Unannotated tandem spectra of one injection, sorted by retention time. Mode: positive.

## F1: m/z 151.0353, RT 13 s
mz: [68.982,69.982,82.013,86.993,88.991,96.988,100.024,105.003,105.038,106.005,107.001,110.008,118.034,123.013,125.010,128.018,130.015,146.029]
intensity: [0.19,0.04,0.17,0.81,0.14,0.21,0.25,1.00,0.04,0.08,0.10,0.10,0.12,0.57,0.05,0.42,0.04,0.28]

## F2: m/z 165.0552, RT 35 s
mz: [65.038,77.040,84.960,91.054,93.070,95.050,103.055,105.043,107.047,111.045,119.073,120.081,121.029,121.081,122.033,122.088,137.107,165.056]
intensity: [0.03,0.02,0.04,0.05,0.04,0.06,0.30,0.10,0.03,0.06,0.02,0.32,1.00,0.04,0.07,0.02,0.03,0.09]

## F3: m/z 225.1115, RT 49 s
mz: [105.036,105.069,120.081,121.029,122.033,134.060,135.063,141.023,149.063,160.114,161.109,163.124,165.056,166.057,174.987,184.970,223.145,225.111]
intensity: [0.19,0.16,0.39,1.00,0.18,0.18,0.16,0.15,0.19,0.43,0.47,0.18,0.94,0.17,0.26,0.15,0.29,0.23]

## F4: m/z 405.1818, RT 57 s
mz: [130.087,143.108,181.055,188.073,199.066,200.068,217.076,218.079,225.119,227.062,235.087,245.072,246.076,247.073,263.081,264.087,341.165,359.178]
intensity: [0.04,0.03,0.05,0.04,0.43,0.04,1.00,0.09,0.03,0.09,0.31,0.76,0.07,0.03,0.40,0.03,0.06,0.03]

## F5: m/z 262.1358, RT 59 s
mz: [107.086,118.047,118.065,125.097,127.053,137.056,144.063,144.081,146.060,151.072,162.083,171.087,180.092,191.059,199.066,217.076,257.032,262.136]
intensity: [0.08,0.22,0.08,0.11,0.11,0.08,0.17,0.14,0.13,0.08,0.12,0.78,0.32,0.09,0.26,0.55,0.10,1.00]

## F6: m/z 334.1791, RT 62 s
mz: [86.097,105.034,106.038,130.065,132.045,149.060,150.063,157.076,158.061,175.087,203.083,204.068,221.093]
intensity: [0.06,0.29,0.03,0.06,0.03,1.00,0.08,0.04,0.10,0.17,0.03,0.02,0.12]

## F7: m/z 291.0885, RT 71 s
mz: [84.080,119.049,123.045,130.088,137.057,139.039,140.043,144.104,147.045,151.041,161.062,165.056,179.074,188.071,203.061,207.066,209.040,237.093]
intensity: [0.11,0.09,0.63,0.11,0.06,1.00,0.09,0.09,0.27,0.08,0.17,0.09,0.07,0.06,0.08,0.17,0.06,0.06]

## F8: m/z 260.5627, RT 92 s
mz: [95.048,98.976,116.986,128.987,139.041,142.068,169.079,170.062,171.092,183.095,188.073,189.045,197.109,207.056,215.121,216.124,227.122,234.955]
intensity: [0.18,0.22,0.16,0.16,0.23,0.19,0.18,0.78,0.16,0.22,0.23,0.21,0.24,0.21,1.00,0.23,0.18,0.31]

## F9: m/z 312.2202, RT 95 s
mz: [83.050,105.035,105.070,107.086,119.087,131.086,135.082,145.104,147.082,149.061,149.097,163.113,165.094,173.100,191.108,209.120,253.145,312.221]
intensity: [0.06,0.37,0.09,0.06,0.06,0.10,0.15,0.06,0.14,1.00,0.22,0.07,0.11,0.07,0.18,0.08,0.55,0.33]

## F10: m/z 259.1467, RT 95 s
mz: [84.960,123.043,144.082,169.076,170.062,171.093,182.084,183.095,188.072,197.110,207.056,215.063,215.120,227.119,234.957,241.140,252.965,259.147]
intensity: [0.06,0.04,0.06,0.05,0.24,0.06,0.05,0.11,0.11,0.08,0.06,0.09,0.47,0.11,0.18,0.06,0.10,1.00]

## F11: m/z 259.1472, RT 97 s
mz: [139.040,144.083,170.063,170.098,171.095,182.087,183.095,188.074,189.046,197.110,207.057,215.121,216.116,216.942,227.123,234.954,252.965,259.146]
intensity: [0.06,0.06,0.20,0.07,0.06,0.06,0.16,0.07,0.05,0.09,0.09,0.54,0.06,0.06,0.08,0.23,0.16,1.00]

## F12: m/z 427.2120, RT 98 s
mz: [120.082,139.040,144.082,171.082,196.099,198.093,202.087,223.097,224.100,225.112,226.115,246.117,264.126,265.156,297.165,343.168,344.174,391.191]
intensity: [0.20,0.11,0.13,0.10,0.07,0.20,0.07,0.44,0.28,1.00,0.13,0.11,0.24,0.09,0.08,0.59,0.14,0.25]

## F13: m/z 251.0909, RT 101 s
mz: [91.055,98.976,130.067,134.099,139.040,147.057,158.059,181.044,183.034,192.104,197.013,198.930,201.045,207.081,215.026,216.943,233.092,234.953]
intensity: [0.10,0.07,0.08,0.07,0.09,0.06,0.06,0.07,0.07,0.09,0.11,0.12,0.11,0.08,0.08,0.22,0.10,1.00]

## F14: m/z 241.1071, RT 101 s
mz: [81.070,84.081,95.050,95.085,102.092,103.096,105.036,123.118,124.123,128.109,134.060,152.075,181.051,184.171,197.073,199.032,215.083,217.042]
intensity: [0.14,0.09,0.04,0.08,1.00,0.05,0.08,0.29,0.06,0.08,0.05,0.07,0.05,0.04,0.08,0.06,0.06,0.10]

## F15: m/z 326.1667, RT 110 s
mz: [107.050,108.053,110.073,127.039,136.064,148.063,162.081,220.122,221.125,280.169,281.172,326.167]
intensity: [0.18,0.02,0.03,0.03,0.03,0.34,0.02,1.00,0.08,0.18,0.02,0.14]

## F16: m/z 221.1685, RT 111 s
mz: [107.049,129.068,130.066,131.074,132.081,134.097,146.097,147.102,148.062,159.094,160.081,160.101,161.109,163.124,171.106,186.132,188.134,203.157]
intensity: [0.09,0.09,0.16,0.63,0.12,0.18,1.00,0.10,0.11,0.13,0.09,0.47,0.17,0.14,0.13,0.23,0.13,0.16]

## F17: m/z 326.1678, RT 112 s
mz: [107.050,110.073,127.040,136.063,148.063,151.040,162.078,202.112,217.041,220.122,221.124,223.074,262.158,267.126,280.169,281.169,326.170]
intensity: [0.19,0.04,0.05,0.04,0.27,0.02,0.02,0.03,0.03,1.00,0.09,0.02,0.02,0.02,0.25,0.03,0.14]

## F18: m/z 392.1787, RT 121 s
mz: [131.088,135.082,145.102,147.083,149.098,163.113,165.093,191.109,209.121,221.073,235.135,236.136,253.147,254.151,294.215,312.221,313.224,314.231]
intensity: [0.03,0.04,0.02,0.04,0.08,0.04,0.03,0.10,0.03,0.03,0.08,0.02,0.58,0.07,0.03,1.00,0.16,0.04]

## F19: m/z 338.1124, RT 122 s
mz: [84.082,107.049,120.083,136.077,164.073,182.074,185.052,203.063,205.075,215.023,221.072,222.078,234.124,294.187,294.925,312.931,336.187,338.113]
intensity: [0.28,0.14,0.67,0.13,0.21,0.15,0.23,0.53,0.18,0.19,0.58,0.14,0.22,0.25,0.24,0.17,0.17,1.00]

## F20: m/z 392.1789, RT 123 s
mz: [83.051,131.087,135.083,145.104,147.082,149.098,163.115,165.096,173.097,191.109,235.136,236.140,253.147,254.152,294.212,312.221,313.225,314.236]
intensity: [0.02,0.03,0.06,0.03,0.04,0.08,0.04,0.03,0.03,0.12,0.10,0.02,0.52,0.08,0.06,1.00,0.14,0.04]

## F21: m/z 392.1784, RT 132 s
mz: [131.087,135.080,145.103,147.082,149.097,163.114,173.100,191.108,209.120,235.136,253.147,254.150,294.212,312.221,313.224,314.231]
intensity: [0.03,0.02,0.03,0.03,0.10,0.03,0.03,0.11,0.02,0.11,0.55,0.10,0.05,1.00,0.15,0.04]

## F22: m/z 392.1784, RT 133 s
mz: [131.087,135.082,145.102,147.082,149.098,163.114,165.094,173.099,191.109,209.120,235.136,253.146,254.150,294.211,312.221,313.224,314.228]
intensity: [0.04,0.04,0.03,0.06,0.12,0.04,0.04,0.04,0.15,0.03,0.14,0.59,0.09,0.05,1.00,0.17,0.03]

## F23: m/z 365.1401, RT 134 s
mz: [84.083,120.081,137.062,153.060,161.063,167.072,178.088,185.082,205.053,223.068,243.106,265.079,283.090,301.097,347.171,348.175,363.168,365.143]
intensity: [0.09,0.11,0.18,0.27,0.10,0.18,0.11,0.31,0.11,0.19,0.10,0.23,0.51,0.19,0.97,0.14,0.10,1.00]

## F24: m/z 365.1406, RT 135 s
mz: [107.049,120.081,137.063,167.073,185.084,205.057,223.067,241.078,247.072,263.106,265.078,283.089,301.096,309.106,347.172,348.175,363.164,365.140]
intensity: [0.05,0.08,0.07,0.11,0.05,0.07,0.10,0.06,0.05,0.06,0.10,0.32,0.07,0.05,1.00,0.16,0.08,0.47]

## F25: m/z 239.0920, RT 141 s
mz: [84.081,105.036,106.068,107.062,119.062,119.087,120.080,123.056,147.090,151.086,163.080,175.125,176.129,181.052,193.136,215.026,221.131,237.163]
intensity: [0.10,0.18,0.07,0.48,0.09,0.06,0.07,0.05,0.13,0.06,0.11,1.00,0.10,0.09,0.22,0.07,0.72,0.19]

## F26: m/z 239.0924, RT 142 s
mz: [105.036,107.061,109.043,110.046,120.082,123.093,133.076,147.092,148.077,175.125,176.125,181.055,193.137,215.024,221.132,222.135,237.164,239.093]
intensity: [0.13,0.33,0.06,0.07,0.06,0.06,0.07,0.08,0.07,1.00,0.11,0.05,0.12,0.08,0.59,0.07,0.12,0.06]

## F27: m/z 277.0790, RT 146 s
mz: [98.976,110.976,116.987,125.062,128.987,139.041,143.005,153.056,154.065,155.038,161.014,169.051,170.058,185.084,234.954,247.015,252.965,275.148]
intensity: [0.62,0.30,0.31,0.33,0.30,0.27,0.22,0.74,0.41,0.24,0.30,0.46,0.34,0.93,1.00,0.21,0.36,0.49]

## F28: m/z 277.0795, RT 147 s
mz: [98.976,110.976,116.988,125.061,128.987,143.003,147.000,153.057,154.063,158.999,161.014,169.051,170.060,185.082,234.954,252.964,259.052,275.152]
intensity: [0.49,0.36,0.21,0.28,0.35,0.26,0.29,1.00,0.38,0.23,0.20,0.44,0.46,0.77,0.81,0.22,0.23,0.71]

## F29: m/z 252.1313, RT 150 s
mz: [106.068,107.048,130.067,133.067,146.063,147.046,148.113,151.076,162.096,165.092,191.158,208.059,229.040,234.954,238.045,238.078,250.181,252.129]
intensity: [0.26,0.24,0.20,0.19,0.31,0.20,0.32,0.25,0.21,0.19,0.20,0.18,0.20,0.97,0.20,0.34,0.19,1.00]

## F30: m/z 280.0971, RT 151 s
mz: [92.050,93.054,95.061,108.045,109.048,110.061,122.072,123.080,124.088,125.074,125.091,156.014,157.017,186.035,204.046,205.049,213.116,214.120]
intensity: [0.35,0.03,0.04,0.61,0.05,0.05,0.08,0.04,1.00,0.04,0.08,0.45,0.05,0.13,0.56,0.05,0.19,0.03]

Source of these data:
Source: Homo sapiens
Acquired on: impact
This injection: extract: methanol-water (1:1); material: feces; method: C18 reverse phase, positive ESI, Bruker Maxis Impact; clinical group: type 1 diabetes
Title: SEED Grants - - Fecal
Repository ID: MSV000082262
